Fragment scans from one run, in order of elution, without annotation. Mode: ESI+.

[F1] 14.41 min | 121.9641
strong (>30%): 121.964
weak (<5%): 98.949

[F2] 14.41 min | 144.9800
strong (>30%): 121.964 144.980
medium (5-30%): 123.964 131.960

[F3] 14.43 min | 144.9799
strong (>30%): 121.964
medium (5-30%): 123.962 131.959 144.980
weak (<5%): 103.953

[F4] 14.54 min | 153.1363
strong (>30%): 153.137
medium (5-30%): 110.070 151.086

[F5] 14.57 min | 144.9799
strong (>30%): 121.964 144.980
medium (5-30%): 123.962 131.959

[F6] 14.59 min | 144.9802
strong (>30%): 121.964 144.980
medium (5-30%): 123.963 131.960

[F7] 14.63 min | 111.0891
strong (>30%): 88.002 97.007 106.012 111.090
medium (5-30%): 89.001 98.005 100.012
weak (<5%): 79.993 83.058 105.980 107.013 109.016

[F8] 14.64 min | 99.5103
strong (>30%): 88.002 97.007
medium (5-30%): 78.998 79.995 89.003 98.005
weak (<5%): 74.945 88.991 91.008

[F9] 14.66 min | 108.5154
strong (>30%): 98.012 106.011 107.013
medium (5-30%): 78.997 83.994 85.005 87.000 89.932 94.009 96.005 97.005 100.003 105.013
weak (<5%): 106.120

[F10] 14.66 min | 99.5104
strong (>30%): 88.002 97.007
medium (5-30%): 78.998 79.996 89.000 98.006
weak (<5%): 74.931 84.995 93.000

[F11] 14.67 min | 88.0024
strong (>30%): 84.003 86.005 88.004

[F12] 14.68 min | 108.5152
strong (>30%): 87.003 96.007 98.012
medium (5-30%): 77.996 78.994 86.005 88.000 89.010 95.026 95.950 96.059 98.938 99.013 107.013

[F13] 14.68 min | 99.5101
strong (>30%): 88.003 97.008
medium (5-30%): 78.998 89.000 98.006
weak (<5%): 77.997 83.996 91.962 93.002 93.996 96.015

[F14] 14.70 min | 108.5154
strong (>30%): 87.002 96.007
medium (5-30%): 77.998 86.006 88.002 98.010 99.944 105.014
weak (<5%): 85.005 94.009 95.018 98.936 101.007 106.032

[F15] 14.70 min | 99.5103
strong (>30%): 87.002 88.002 96.006 97.007 97.022 98.005
medium (5-30%): 78.997 79.997 81.961 84.990 89.000 90.947 96.103

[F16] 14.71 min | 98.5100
strong (>30%): 87.002 96.007 97.008
medium (5-30%): 77.998 88.003
weak (<5%): 74.944 77.004 78.995 82.995 95.012 96.979

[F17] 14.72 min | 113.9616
strong (>30%): 90.946 113.961
medium (5-30%): 90.999 92.000 99.003 100.009 100.941 108.956
weak (<5%): 81.995 90.871 101.005 102.005 108.009 111.014

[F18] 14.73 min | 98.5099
strong (>30%): 87.002 96.007 97.009
medium (5-30%): 77.996 82.998 88.001 90.944
weak (<5%): 78.995 86.003 88.020 89.094 95.984

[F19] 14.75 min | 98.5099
strong (>30%): 87.002 96.007
medium (5-30%): 77.997 86.004 88.004 95.010 97.008
weak (<5%): 76.016 78.997 92.948

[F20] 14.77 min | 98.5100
strong (>30%): 87.003 96.007 97.008
medium (5-30%): 77.997 88.007 88.019 89.962 90.945
weak (<5%): 81.069 82.990 88.950 95.008

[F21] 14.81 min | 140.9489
strong (>30%): 140.950
medium (5-30%): 88.928 90.949 97.992 98.974 104.941 109.026 110.942 113.959 115.940 116.983 118.939 130.965 132.963

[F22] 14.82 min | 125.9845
strong (>30%): 84.957
medium (5-30%): 84.921 90.946 102.945 102.970
weak (<5%): 103.971 108.957 115.965 117.956

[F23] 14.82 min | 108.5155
strong (>30%): 87.002 96.008
medium (5-30%): 77.997 86.005 95.008 97.027 98.011 99.948 106.032
weak (<5%): 77.002 90.948 95.030 99.012 102.070

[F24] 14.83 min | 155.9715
strong (>30%): 113.961 132.956
medium (5-30%): 110.989 111.983 119.947 125.963 126.953 126.972 129.995 131.973 142.943 145.927 150.968 155.969

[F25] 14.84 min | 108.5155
strong (>30%): 87.002 96.007
medium (5-30%): 76.998 77.996 86.005 95.009 97.025 98.012 99.945 105.015 106.031
weak (<5%): 88.004

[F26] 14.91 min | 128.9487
strong (>30%): 128.948
medium (5-30%): 88.948 97.024 104.908 106.031 108.956 113.944 116.995 118.942 123.977 125.017
weak (<5%): 90.932 115.949

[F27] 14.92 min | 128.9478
strong (>30%): 128.947
medium (5-30%): 88.950 90.947 97.027 105.012 106.938 116.952 117.947 118.940 119.947 120.014 125.954 126.017 126.090

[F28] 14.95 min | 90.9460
strong (>30%): 87.001
medium (5-30%): 77.998 88.934 88.949 90.948
weak (<5%): 88.004

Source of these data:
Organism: Citrus sinensis
Instrument: maXis 4G
Strain: Valencia orange
Extract: ethanol
Material: leaf
Project: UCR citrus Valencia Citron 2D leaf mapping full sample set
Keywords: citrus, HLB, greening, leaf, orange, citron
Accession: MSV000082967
